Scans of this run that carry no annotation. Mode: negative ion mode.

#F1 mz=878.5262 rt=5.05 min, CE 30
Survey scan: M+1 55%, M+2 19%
{265.1489, 100} / {612.3485, 22} / {613.3646, 18}
{613.3855, 4} / {878.5288, 83}

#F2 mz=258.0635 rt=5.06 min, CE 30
{42.0010, 22} / {61.9862, 40} / {82.0380, 61}
{97.0300, 17} / {130.0913, 38} / {139.0268, 40}
{142.0533, 100} / {196.0687, 23}

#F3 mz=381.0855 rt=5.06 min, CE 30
{145.0228, 82} / {193.0719, 19} / {337.2265, 100}

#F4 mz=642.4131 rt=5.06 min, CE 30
{598.4206, 100}

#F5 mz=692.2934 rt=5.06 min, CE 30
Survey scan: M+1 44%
{78.9194, 100}

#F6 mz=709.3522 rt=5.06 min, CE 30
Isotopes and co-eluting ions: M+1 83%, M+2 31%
{95.9808, 100}

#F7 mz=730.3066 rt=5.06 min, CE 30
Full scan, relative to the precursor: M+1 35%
{116.9287, 100}

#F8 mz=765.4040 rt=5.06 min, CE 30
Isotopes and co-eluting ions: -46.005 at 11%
{152.0393, 100} / {705.4261, 13}

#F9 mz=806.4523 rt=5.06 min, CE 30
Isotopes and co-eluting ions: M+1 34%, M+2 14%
{193.0704, 50} / {196.0599, 3} / {427.2711, 2}
{594.3474, 5} / {612.3455, 11} / {612.3740, 100}

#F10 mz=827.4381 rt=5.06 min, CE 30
{214.0734, 15} / {612.3806, 100} / {783.4064, 19}
{827.4393, 13}

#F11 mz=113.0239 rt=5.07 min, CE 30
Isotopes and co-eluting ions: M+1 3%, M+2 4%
{95.9587, 100}

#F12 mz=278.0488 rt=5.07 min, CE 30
{61.9871, 100} / {114.0544, 39} / {114.0630, 8}
{207.1170, 42}

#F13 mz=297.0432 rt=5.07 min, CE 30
{43.0014, 13} / {61.0102, 10} / {73.9970, 6}
{76.9684, 17} / {89.0253, 25} / {94.9800, 100}
{120.9799, 44} / {138.9870, 94} / {157.0679, 58}

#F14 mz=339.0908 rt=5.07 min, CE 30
{61.0088, 16} / {119.0169, 30} / {127.0563, 23}
{157.0671, 100}

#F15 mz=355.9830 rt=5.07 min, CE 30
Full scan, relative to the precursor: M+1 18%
{102.0014, 100} / {111.0233, 91}

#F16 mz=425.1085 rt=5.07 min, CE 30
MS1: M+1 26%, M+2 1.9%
{57.9765, 6} / {61.9898, 40} / {99.0126, 7}
{157.0083, 18} / {187.0215, 100} / {231.0240, 11}

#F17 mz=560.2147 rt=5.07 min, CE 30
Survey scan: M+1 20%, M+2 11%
{113.0234, 9} / {193.0742, 100}

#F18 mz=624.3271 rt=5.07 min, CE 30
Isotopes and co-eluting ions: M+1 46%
{509.3121, 100} / {606.3251, 78}

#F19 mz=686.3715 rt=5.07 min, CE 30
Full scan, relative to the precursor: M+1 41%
{72.9913, 3} / {612.3682, 100} / {612.3967, 19}
{642.3228, 11} / {686.3643, 15}

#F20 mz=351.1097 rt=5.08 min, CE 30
{248.9896, 100}

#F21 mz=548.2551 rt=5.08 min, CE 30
{114.0507, 7} / {386.1748, 49} / {398.1840, 37}
{442.1930, 52} / {460.2021, 100} / {504.2143, 56}
{504.2404, 84}

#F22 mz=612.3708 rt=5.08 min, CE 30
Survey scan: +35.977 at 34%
{222.1592, 1} / {314.2187, 2} / {340.2028, 1}
{371.1933, 2} / {371.2700, 3} / {409.2678, 2}
{427.2696, 34} / {428.2891, 9} / {442.3026, 2}
{498.2860, 1} / {499.3271, 5} / {594.3490, 1}
{612.3766, 100}

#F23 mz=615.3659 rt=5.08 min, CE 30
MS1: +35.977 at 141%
{314.1740, 10} / {429.2491, 14} / {430.2614, 6}
{499.3270, 9} / {502.3261, 9} / {612.3694, 45}
{612.3872, 42} / {615.3723, 100}

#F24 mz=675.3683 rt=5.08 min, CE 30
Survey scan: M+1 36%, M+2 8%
{61.9890, 49} / {427.2704, 5} / {428.2859, 2}
{612.3757, 100} / {675.3691, 29}

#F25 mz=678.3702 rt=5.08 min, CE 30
{61.9912, 32} / {612.3582, 64} / {612.3924, 28}
{615.3878, 100} / {656.2986, 74} / {660.2573, 59}
{675.3774, 15}

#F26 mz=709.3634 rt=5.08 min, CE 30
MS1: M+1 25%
{95.9803, 100}

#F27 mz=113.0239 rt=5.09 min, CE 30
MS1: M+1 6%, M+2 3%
{79.9611, 100}

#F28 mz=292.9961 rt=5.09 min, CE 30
{96.9623, 73} / {101.0102, 100} / {116.9249, 27}

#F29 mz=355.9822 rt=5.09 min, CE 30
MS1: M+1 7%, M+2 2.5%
{70.0286, 22} / {139.0116, 100}

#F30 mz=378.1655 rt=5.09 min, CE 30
{152.0749, 22} / {164.0737, 46} / {214.0699, 40}
{214.0823, 13} / {263.1344, 88} / {343.1237, 100}

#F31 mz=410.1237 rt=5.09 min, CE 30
{152.9967, 100} / {366.1125, 73}

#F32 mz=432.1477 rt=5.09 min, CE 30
{126.0151, 100}

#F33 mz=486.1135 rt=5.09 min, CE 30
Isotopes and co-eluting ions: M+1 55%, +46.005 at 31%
{244.0469, 80} / {262.0611, 100}

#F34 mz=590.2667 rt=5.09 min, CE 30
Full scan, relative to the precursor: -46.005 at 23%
{560.2271, 29} / {590.2709, 100}

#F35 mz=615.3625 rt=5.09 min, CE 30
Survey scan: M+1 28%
{430.2655, 1} / {615.3631, 100}

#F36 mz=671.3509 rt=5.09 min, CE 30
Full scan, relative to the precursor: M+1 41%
{57.9777, 100}

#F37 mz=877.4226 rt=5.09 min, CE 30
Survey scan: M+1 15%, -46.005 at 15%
{202.0498, 13} / {308.1290, 6} / {309.0103, 19}
{612.3861, 100}

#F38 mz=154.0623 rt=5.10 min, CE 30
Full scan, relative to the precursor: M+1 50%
{57.9754, 9} / {79.9592, 100}

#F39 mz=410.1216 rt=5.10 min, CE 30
{61.9930, 24} / {78.9565, 42} / {152.9919, 100}
{193.0749, 37}

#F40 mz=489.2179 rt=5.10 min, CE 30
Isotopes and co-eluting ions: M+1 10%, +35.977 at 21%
{310.1069, 100} / {340.1020, 19}

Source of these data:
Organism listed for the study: Galaxea fascicularis, Clavularia inflata
MS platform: ABI Sciex 6600 TripleTOF
Method: HILIC, negative mode
Material: whole coral holobiont
Time: 72 h
Treatment: heat stress (33 °C)
Sample: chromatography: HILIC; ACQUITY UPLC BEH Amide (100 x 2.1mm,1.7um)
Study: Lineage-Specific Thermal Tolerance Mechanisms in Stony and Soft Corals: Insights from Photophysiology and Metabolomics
